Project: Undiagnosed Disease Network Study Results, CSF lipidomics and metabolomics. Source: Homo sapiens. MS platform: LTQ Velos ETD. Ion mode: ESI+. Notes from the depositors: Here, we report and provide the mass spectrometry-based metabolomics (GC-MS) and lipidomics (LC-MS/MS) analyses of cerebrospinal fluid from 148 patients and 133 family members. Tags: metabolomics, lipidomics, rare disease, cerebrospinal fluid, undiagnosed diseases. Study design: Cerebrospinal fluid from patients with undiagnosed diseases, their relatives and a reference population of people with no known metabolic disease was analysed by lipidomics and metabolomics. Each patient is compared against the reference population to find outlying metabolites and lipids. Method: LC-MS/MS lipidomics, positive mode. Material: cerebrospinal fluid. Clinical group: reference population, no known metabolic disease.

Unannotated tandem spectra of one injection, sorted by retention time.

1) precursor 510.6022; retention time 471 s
mz <- c(210.129, 193.102, 192.096, 191.090, 184.073, 164.123, 163.117, 162.111, 134.091, 133.084)
intensity <- c(60, 35, 100, 40, 11, 31, 49, 9, 4, 5)

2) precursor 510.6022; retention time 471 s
mz <- c(492.596, 491.686, 211.124, 210.130, 209.247, 193.109, 192.118, 191.100, 184.089, 163.129)
intensity <- c(65, 44, 9, 100, 6, 15, 38, 18, 11, 14)

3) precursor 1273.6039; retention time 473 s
mz <- c(637.317, 581.266, 525.196, 469.145)
intensity <- c(100, 37, 12, 2)

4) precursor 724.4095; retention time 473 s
mz <- c(715.687, 707.478, 706.625, 689.466, 680.848, 668.402, 667.178, 658.448, 638.394, 343.361)
intensity <- c(44, 45, 36, 32, 34, 32, 40, 47, 100, 27)

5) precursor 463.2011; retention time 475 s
mz <- c(463.201, 257.034, 211.073, 197.058, 193.063, 179.047, 177.068, 165.068, 163.052, 161.036)
intensity <- c(47, 100, 9, 5, 52, 11, 13, 4, 24, 12)

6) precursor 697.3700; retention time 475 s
mz <- c(688.919, 688.229, 660.322, 659.307, 641.318, 638.388, 637.279, 625.961)
intensity <- c(6, 7, 10, 32, 2, 10, 100, 5)

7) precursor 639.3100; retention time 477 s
mz <- c(639.313, 583.249, 582.247, 527.187, 526.184, 395.092, 394.090, 393.088, 338.027, 337.024)
intensity <- c(14, 100, 22, 29, 14, 6, 7, 4, 3, 3)

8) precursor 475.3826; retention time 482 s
mz <- c(429.378, 428.372, 209.122, 208.116, 192.096, 191.090, 190.084, 163.117, 162.111, 133.084)
intensity <- c(6, 4, 64, 5, 100, 94, 7, 44, 24, 4)

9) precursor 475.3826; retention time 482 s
mz <- c(457.401, 456.441, 429.400, 428.408, 209.108, 208.156, 192.084, 191.124, 190.116, 163.110)
intensity <- c(31, 21, 15, 9, 100, 12, 23, 24, 4, 8)

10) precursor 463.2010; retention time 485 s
mz <- c(446.266, 445.307, 421.467, 407.151, 405.261, 403.015, 353.205, 257.014, 193.125, 163.088)
intensity <- c(4, 18, 6, 7, 4, 4, 6, 100, 4, 7)

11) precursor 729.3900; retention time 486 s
mz <- c(671.340, 670.336, 669.331, 615.275, 614.274, 613.269, 558.210, 557.199, 370.186, 369.181)
intensity <- c(49, 100, 9, 27, 68, 17, 15, 12, 21, 26)

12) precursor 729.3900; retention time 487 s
mz <- c(671.316, 670.350, 669.337)
intensity <- c(21, 100, 16)

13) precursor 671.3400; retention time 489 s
mz <- c(671.339, 615.276, 614.273, 559.213, 558.211, 371.189, 370.186, 369.183, 314.124, 313.120)
intensity <- c(43, 76, 100, 35, 55, 34, 95, 69, 26, 27)

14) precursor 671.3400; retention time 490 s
mz <- c(615.180, 614.362, 613.603, 559.189, 558.206, 370.183, 369.187)
intensity <- c(44, 100, 18, 3, 6, 6, 4)

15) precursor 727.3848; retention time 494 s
mz <- c(669.332, 643.395, 613.270, 596.882, 557.205, 394.131, 369.184, 368.450, 245.820, 160.822)
intensity <- c(100, 6, 81, 6, 9, 6, 36, 6, 6, 6)

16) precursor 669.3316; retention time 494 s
mz <- c(669.334, 613.270, 557.207, 501.145, 383.199, 369.184, 313.121, 283.110, 245.094, 181.026)
intensity <- c(44, 97, 55, 4, 4, 100, 29, 12, 7, 17)

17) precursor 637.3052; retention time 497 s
mz <- c(637.306, 581.244, 525.181, 469.118, 393.087, 337.024)
intensity <- c(15, 100, 39, 4, 17, 7)

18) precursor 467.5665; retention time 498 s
mz <- c(449.538, 448.653, 168.015, 167.068, 121.076, 120.083)
intensity <- c(34, 6, 4, 100, 24, 18)

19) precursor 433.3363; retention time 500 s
mz <- c(373.316, 372.309, 223.138, 206.112, 205.105, 204.099, 191.112, 163.117, 162.111, 133.108)
intensity <- c(22, 6, 62, 96, 100, 6, 9, 65, 19, 12)

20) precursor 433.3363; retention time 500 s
mz <- c(415.391, 414.378, 401.290, 400.288, 373.295, 372.276, 223.110, 206.083, 205.079, 133.060)
intensity <- c(24, 10, 64, 21, 15, 5, 100, 12, 14, 4)

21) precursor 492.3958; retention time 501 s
mz <- c(483.384, 475.313, 474.395, 473.517, 464.661, 456.292, 447.355, 434.398, 433.325, 432.410)
intensity <- c(27, 71, 76, 48, 20, 36, 100, 68, 22, 35)

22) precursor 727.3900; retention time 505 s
mz <- c(671.275, 669.334, 615.211, 613.271, 427.188, 371.126, 239.032)
intensity <- c(41, 19, 18, 6, 100, 18, 14)

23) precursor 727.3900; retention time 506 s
mz <- c(727.390, 718.277, 709.501, 683.459, 672.344, 671.291, 669.345, 667.341, 615.281, 427.197)
intensity <- c(24, 5, 9, 5, 6, 100, 89, 11, 5, 53)

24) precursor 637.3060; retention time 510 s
mz <- c(637.302, 581.243, 525.180, 469.118, 393.087, 337.024, 147.117)
intensity <- c(19, 100, 45, 6, 20, 10, 2)

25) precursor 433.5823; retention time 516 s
mz <- c(133.108, 133.083, 114.066)
intensity <- c(100, 91, 4)

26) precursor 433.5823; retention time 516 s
mz <- c(416.294, 414.786, 134.024, 133.104)
intensity <- c(2, 10, 3, 100)

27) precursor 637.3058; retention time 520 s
mz <- c(637.305, 581.243, 525.181, 469.118, 393.087, 337.024, 239.047)
intensity <- c(11, 100, 45, 6, 20, 9, 2)

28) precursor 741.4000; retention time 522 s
mz <- c(724.259, 723.264, 698.270, 683.347, 523.341, 522.336, 521.334, 220.178, 219.175, 170.056)
intensity <- c(27, 44, 27, 47, 27, 100, 46, 57, 91, 28)

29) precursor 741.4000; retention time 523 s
mz <- c(724.470, 723.425, 722.396, 683.317, 681.262, 523.246, 522.263, 521.250, 220.195, 219.153)
intensity <- c(36, 66, 25, 100, 31, 19, 62, 34, 16, 18)

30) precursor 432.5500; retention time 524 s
mz <- c(415.298, 377.069, 320.966, 279.091, 133.045, 132.028, 114.112)
intensity <- c(11, 8, 7, 3, 100, 4, 4)

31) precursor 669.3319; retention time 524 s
mz <- c(669.333, 613.270, 557.207, 501.145, 383.199, 369.184, 313.121, 283.110, 245.094, 181.026)
intensity <- c(41, 91, 56, 5, 4, 100, 32, 12, 8, 18)

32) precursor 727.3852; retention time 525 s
mz <- c(710.458, 709.450, 683.216, 671.385, 669.364, 667.237, 655.911, 628.778, 555.097, 427.281)
intensity <- c(13, 19, 10, 29, 100, 10, 10, 11, 11, 27)

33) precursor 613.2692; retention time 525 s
mz <- c(613.271, 557.207, 501.145, 369.184, 313.121, 283.110, 245.094, 227.047, 189.032, 181.027)
intensity <- c(36, 83, 8, 28, 100, 13, 8, 5, 4, 7)

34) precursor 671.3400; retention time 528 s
mz <- c(671.339, 615.276, 614.273, 559.213, 558.211, 371.189, 370.186, 369.183, 314.124, 181.026)
intensity <- c(49, 93, 100, 40, 56, 42, 95, 69, 27, 27)

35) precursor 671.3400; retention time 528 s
mz <- c(615.213, 614.371, 613.556, 559.200, 558.203, 371.163, 370.170, 369.155)
intensity <- c(62, 100, 17, 4, 6, 2, 6, 5)

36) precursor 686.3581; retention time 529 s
mz <- c(669.439, 668.286, 650.888, 649.722, 628.331, 627.381, 626.422, 609.270, 601.229, 431.359)
intensity <- c(100, 35, 10, 9, 13, 58, 10, 9, 12, 11)

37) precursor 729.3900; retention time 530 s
mz <- c(712.766, 711.673, 710.729, 671.387, 670.400, 669.419, 668.742, 647.598, 644.444, 614.235)
intensity <- c(10, 18, 13, 35, 100, 64, 14, 11, 12, 12)

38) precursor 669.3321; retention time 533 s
mz <- c(669.333, 613.270, 557.207, 501.146, 383.198, 369.183, 313.120, 283.110, 245.094, 181.026)
intensity <- c(39, 92, 55, 4, 3, 100, 33, 13, 8, 19)

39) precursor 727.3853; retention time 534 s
mz <- c(711.783, 710.348, 709.088, 694.987, 683.058, 669.410, 667.490, 654.275, 644.797, 639.237)
intensity <- c(19, 38, 24, 12, 16, 100, 37, 16, 12, 17)

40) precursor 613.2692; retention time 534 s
mz <- c(613.270, 557.207, 501.145, 369.183, 313.120, 283.110, 245.094, 227.047, 189.032, 181.026)
intensity <- c(34, 77, 7, 27, 100, 12, 8, 5, 4, 7)

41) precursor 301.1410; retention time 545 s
mz <- c(301.143, 240.233)
intensity <- c(100, 1)

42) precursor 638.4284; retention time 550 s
mz <- c(582.287, 581.282, 526.224, 525.221, 354.191, 353.188, 298.129, 297.126, 241.063, 165.031)
intensity <- c(100, 17, 21, 8, 62, 55, 5, 9, 6, 13)

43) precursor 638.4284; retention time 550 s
mz <- c(582.272, 581.423, 526.178, 354.186, 353.178)
intensity <- c(100, 18, 5, 6, 5)

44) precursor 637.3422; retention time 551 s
mz <- c(637.344, 581.285, 525.224, 525.158, 393.087, 353.189, 297.126, 241.063, 229.099, 165.032)
intensity <- c(98, 93, 23, 6, 4, 100, 12, 7, 3, 14)

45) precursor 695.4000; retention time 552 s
mz <- c(695.394, 637.343, 581.280, 353.188)
intensity <- c(43, 100, 19, 6)

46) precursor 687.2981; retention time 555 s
mz <- c(687.299, 631.237, 575.174, 519.111, 387.150, 331.087, 239.047, 198.993)
intensity <- c(22, 100, 83, 16, 70, 27, 3, 22)

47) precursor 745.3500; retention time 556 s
mz <- c(728.684, 727.536, 709.223, 702.486, 701.476, 689.380, 685.176, 660.317, 659.447, 621.648)
intensity <- c(73, 100, 14, 73, 56, 29, 96, 54, 16, 14)

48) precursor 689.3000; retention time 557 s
mz <- c(689.297, 633.234, 632.239, 577.171, 576.177, 521.108, 389.146, 388.153, 333.084, 200.989)
intensity <- c(24, 100, 22, 76, 17, 14, 60, 13, 21, 17)

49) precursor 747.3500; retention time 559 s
mz <- c(739.099, 730.326, 729.471, 717.551, 703.121, 689.458, 688.380, 687.143, 684.489, 670.555)
intensity <- c(11, 100, 84, 10, 11, 24, 39, 55, 18, 19)

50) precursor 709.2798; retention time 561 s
mz <- c(709.280, 659.289, 651.321, 463.165)
intensity <- c(100, 1, 22, 1)

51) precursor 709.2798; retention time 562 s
mz <- c(659.360, 652.364, 651.374)
intensity <- c(12, 6, 100)

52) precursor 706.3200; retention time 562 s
mz <- c(689.348, 688.355, 670.122, 663.414, 648.107, 647.220, 646.486, 620.953, 577.413, 576.346)
intensity <- c(100, 10, 4, 4, 4, 6, 4, 4, 8, 5)

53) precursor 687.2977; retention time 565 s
mz <- c(687.299, 631.236, 575.174, 519.111, 387.150, 331.087, 245.094, 239.047, 198.993)
intensity <- c(22, 100, 84, 16, 71, 26, 2, 3, 21)

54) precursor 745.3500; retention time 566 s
mz <- c(728.700, 727.733, 726.863, 709.162, 687.405, 685.360, 627.024, 615.473, 573.490, 503.474)
intensity <- c(31, 100, 15, 7, 15, 35, 6, 7, 6, 10)

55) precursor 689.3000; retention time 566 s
mz <- c(689.298, 633.234, 632.239, 577.171, 576.177, 521.108, 389.146, 388.152, 333.083, 200.989)
intensity <- c(23, 100, 12, 77, 12, 14, 59, 10, 20, 19)

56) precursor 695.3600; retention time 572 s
mz <- c(678.577, 677.631, 677.000, 639.488, 637.312, 636.382, 635.383, 633.118, 607.297, 184.100)
intensity <- c(40, 65, 24, 34, 66, 32, 68, 27, 33, 100)

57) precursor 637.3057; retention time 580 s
mz <- c(637.305, 581.243, 525.180, 469.118, 449.150, 393.087, 363.173, 337.024, 147.117)
intensity <- c(100, 16, 6, 1, 2, 11, 1, 3, 1)

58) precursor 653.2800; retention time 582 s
mz <- c(653.278, 621.311, 597.220, 541.158, 447.170, 409.064, 385.160, 369.183, 329.098, 181.026)
intensity <- c(76, 6, 100, 33, 26, 6, 4, 85, 8, 8)

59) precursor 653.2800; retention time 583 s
mz <- c(621.304, 597.169, 541.125, 447.127, 385.128, 369.743, 369.129, 329.077)
intensity <- c(3, 98, 9, 28, 2, 3, 100, 2)

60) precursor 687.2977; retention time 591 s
mz <- c(687.300, 632.242, 631.237, 576.177, 575.174, 519.111, 388.153, 387.150, 331.087, 198.993)
intensity <- c(24, 7, 100, 5, 78, 15, 3, 68, 24, 20)

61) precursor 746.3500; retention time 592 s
mz <- c(689.295, 688.303, 687.298, 633.237, 632.238, 631.237, 575.173, 387.152, 265.705, 133.086)
intensity <- c(11, 56, 100, 5, 42, 84, 20, 10, 4, 16)

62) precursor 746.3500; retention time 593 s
mz <- c(728.625, 688.345, 687.383)
intensity <- c(15, 30, 100)

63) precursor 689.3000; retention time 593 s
mz <- c(689.299, 633.235, 632.241, 577.171, 576.178, 521.109, 389.147, 388.153, 333.084, 200.990)
intensity <- c(19, 100, 29, 92, 27, 19, 73, 21, 30, 25)

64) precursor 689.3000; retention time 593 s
mz <- c(633.174, 632.508, 631.818, 577.262, 576.263, 389.274)
intensity <- c(100, 53, 11, 6, 2, 3)

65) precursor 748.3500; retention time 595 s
mz <- c(690.302, 689.298, 688.306, 634.240, 633.235, 632.234, 577.169, 389.144, 311.011, 133.085)
intensity <- c(46, 79, 13, 50, 100, 20, 37, 20, 8, 13)

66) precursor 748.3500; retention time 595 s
mz <- c(739.396, 690.298, 689.343, 688.362, 687.412)
intensity <- c(4, 24, 100, 14, 2)

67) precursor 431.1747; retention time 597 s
mz <- c(375.075, 335.156, 319.020, 311.174, 279.116, 255.083, 243.001, 224.990, 179.025, 161.045)
intensity <- c(100, 23, 38, 8, 5, 5, 6, 46, 21, 89)

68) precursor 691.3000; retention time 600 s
mz <- c(635.186, 634.343, 633.547, 579.192, 578.217, 390.163)
intensity <- c(57, 100, 20, 3, 5, 2)

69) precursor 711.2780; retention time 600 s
mz <- c(711.311, 710.441)
intensity <- c(89, 100)

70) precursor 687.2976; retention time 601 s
mz <- c(687.299, 631.236, 575.174, 519.111, 387.150, 331.087, 239.047, 198.993)
intensity <- c(24, 100, 77, 15, 66, 24, 2, 19)

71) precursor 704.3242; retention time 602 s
mz <- c(687.295, 631.236, 575.174, 519.109, 438.703, 387.149, 331.087, 325.000, 224.980, 198.991)
intensity <- c(40, 100, 49, 8, 6, 35, 11, 7, 6, 10)

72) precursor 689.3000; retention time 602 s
mz <- c(689.298, 633.234, 632.239, 577.171, 576.177, 521.109, 389.146, 388.153, 333.084, 200.989)
intensity <- c(24, 100, 24, 76, 21, 14, 58, 15, 21, 17)

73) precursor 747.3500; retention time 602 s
mz <- c(739.373, 729.450, 690.498, 689.268, 688.310, 687.284)
intensity <- c(3, 2, 2, 100, 32, 13)

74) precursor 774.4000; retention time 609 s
mz <- c(757.546, 756.398, 755.538, 716.414, 714.683, 712.799, 697.575, 690.098, 689.222, 687.227)
intensity <- c(35, 42, 22, 36, 35, 17, 34, 23, 46, 100)

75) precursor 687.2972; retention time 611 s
mz <- c(687.297, 631.235, 575.173, 519.109, 387.149, 331.086, 239.047, 213.008, 198.992, 147.117)
intensity <- c(22, 100, 79, 14, 67, 24, 3, 3, 19, 2)

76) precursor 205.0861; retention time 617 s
mz <- c(201.905, 187.185, 177.221, 163.114, 148.990, 146.955, 145.998, 121.079, 85.113)
intensity <- c(2, 12, 11, 10, 100, 12, 3, 3, 3)

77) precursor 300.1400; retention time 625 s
mz <- c(283.176, 282.105, 264.102, 258.177, 256.833, 253.254, 242.135, 241.228, 240.183, 151.183)
intensity <- c(100, 58, 6, 6, 9, 7, 5, 10, 8, 6)

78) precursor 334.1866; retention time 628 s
mz <- c(317.233, 316.276, 299.194, 171.110, 169.145, 149.006, 115.139, 109.093, 101.050, 97.136)
intensity <- c(100, 15, 18, 13, 11, 11, 9, 9, 14, 9)

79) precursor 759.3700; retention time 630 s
mz <- c(701.313, 645.251, 617.221, 589.189, 579.201, 561.160, 387.147, 291.343, 219.174, 184.072)
intensity <- c(100, 59, 7, 8, 5, 4, 9, 4, 18, 4)

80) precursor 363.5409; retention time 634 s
mz <- c(345.202, 132.883, 102.019, 90.126)
intensity <- c(50, 44, 37, 100)

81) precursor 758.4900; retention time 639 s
mz <- c(741.596, 740.670, 726.448, 714.432, 702.359, 701.128, 698.487, 673.177, 505.234, 503.199)
intensity <- c(70, 77, 100, 26, 50, 83, 55, 35, 54, 39)

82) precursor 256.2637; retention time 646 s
mz <- c(239.209, 238.176, 220.213, 210.116, 200.136, 198.088, 197.143, 196.131, 137.122, 115.980)
intensity <- c(100, 68, 14, 18, 9, 20, 21, 26, 11, 13)

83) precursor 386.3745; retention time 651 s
mz <- c(382.332, 369.176, 368.236, 351.238, 331.296, 328.113, 327.083, 326.334, 325.338, 255.177)
intensity <- c(12, 100, 61, 13, 11, 8, 10, 10, 14, 8)

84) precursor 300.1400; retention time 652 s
mz <- c(283.241, 282.197, 268.218, 265.133, 264.292, 240.124, 237.262, 225.245, 224.256, 204.194)
intensity <- c(100, 64, 6, 7, 6, 9, 5, 5, 6, 5)

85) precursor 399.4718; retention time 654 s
mz <- c(358.445, 296.294, 214.058, 213.055, 199.074, 147.096, 146.093, 143.011, 115.072, 104.071)
intensity <- c(11, 4, 6, 36, 19, 21, 82, 5, 100, 8)

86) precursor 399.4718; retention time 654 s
mz <- c(382.219, 381.234, 376.360, 358.435, 339.055, 311.300, 299.153, 255.152, 199.173, 115.056)
intensity <- c(4, 16, 10, 100, 5, 5, 53, 6, 8, 9)

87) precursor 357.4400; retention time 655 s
mz <- c(339.133, 311.306, 310.313, 269.104, 265.144, 255.201)
intensity <- c(72, 100, 67, 32, 29, 41)

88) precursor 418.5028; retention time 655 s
mz <- c(377.459, 376.456, 358.375, 358.358, 357.431, 98.975)
intensity <- c(30, 100, 2, 2, 5, 9)

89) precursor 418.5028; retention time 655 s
mz <- c(401.298, 400.413, 383.328, 377.372, 376.411, 359.421)
intensity <- c(10, 3, 3, 29, 45, 100)

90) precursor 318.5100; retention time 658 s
mz <- c(301.291, 224.204, 222.272, 149.168, 122.076, 117.067, 111.132)
intensity <- c(5, 5, 18, 10, 6, 5, 100)

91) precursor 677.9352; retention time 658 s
mz <- c(377.460, 376.456, 375.447, 358.356, 358.336, 358.294, 357.439)
intensity <- c(22, 100, 4, 3, 2, 2, 20)

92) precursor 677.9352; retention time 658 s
mz <- c(376.404, 359.374, 358.442, 357.652)
intensity <- c(6, 15, 100, 8)

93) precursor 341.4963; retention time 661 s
mz <- c(323.180, 305.254, 299.225, 295.248, 281.250, 267.164, 253.205, 235.190, 209.122, 181.079)
intensity <- c(100, 17, 16, 22, 32, 16, 27, 17, 38, 17)

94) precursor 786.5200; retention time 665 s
mz <- c(769.683, 768.613, 728.533, 726.399, 704.908, 702.107, 701.266, 533.291, 468.280, 374.334)
intensity <- c(38, 23, 48, 18, 36, 13, 25, 100, 13, 22)

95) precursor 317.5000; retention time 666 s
mz <- c(298.673, 259.081, 197.212, 169.157, 159.129, 143.100, 126.159, 123.128, 111.138, 107.051)
intensity <- c(9, 15, 35, 9, 46, 42, 33, 8, 100, 8)

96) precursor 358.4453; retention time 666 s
mz <- c(329.261, 286.151, 223.851, 116.061, 98.852)
intensity <- c(75, 87, 100, 82, 81)

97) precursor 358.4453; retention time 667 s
mz <- c(341.203, 340.344, 323.184, 313.380, 299.177, 298.156, 284.299, 271.128, 169.155, 139.174)
intensity <- c(100, 24, 10, 11, 9, 6, 6, 11, 5, 8)

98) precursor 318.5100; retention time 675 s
mz <- c(301.239, 208.118, 191.185, 172.131, 164.044, 137.138, 127.142, 108.141, 106.119, 95.101)
intensity <- c(15, 10, 19, 10, 18, 17, 84, 23, 13, 100)

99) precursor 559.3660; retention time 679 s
mz <- c(542.552, 541.502, 540.762, 523.619, 503.319, 501.299, 500.484, 499.216, 471.270, 295.188)
intensity <- c(42, 100, 16, 14, 26, 23, 12, 21, 12, 11)

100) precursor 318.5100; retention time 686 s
mz <- c(301.289, 274.158, 255.282, 157.124, 153.132, 127.153, 110.141, 108.065, 99.016, 96.076)
intensity <- c(33, 20, 40, 43, 28, 100, 41, 33, 24, 26)
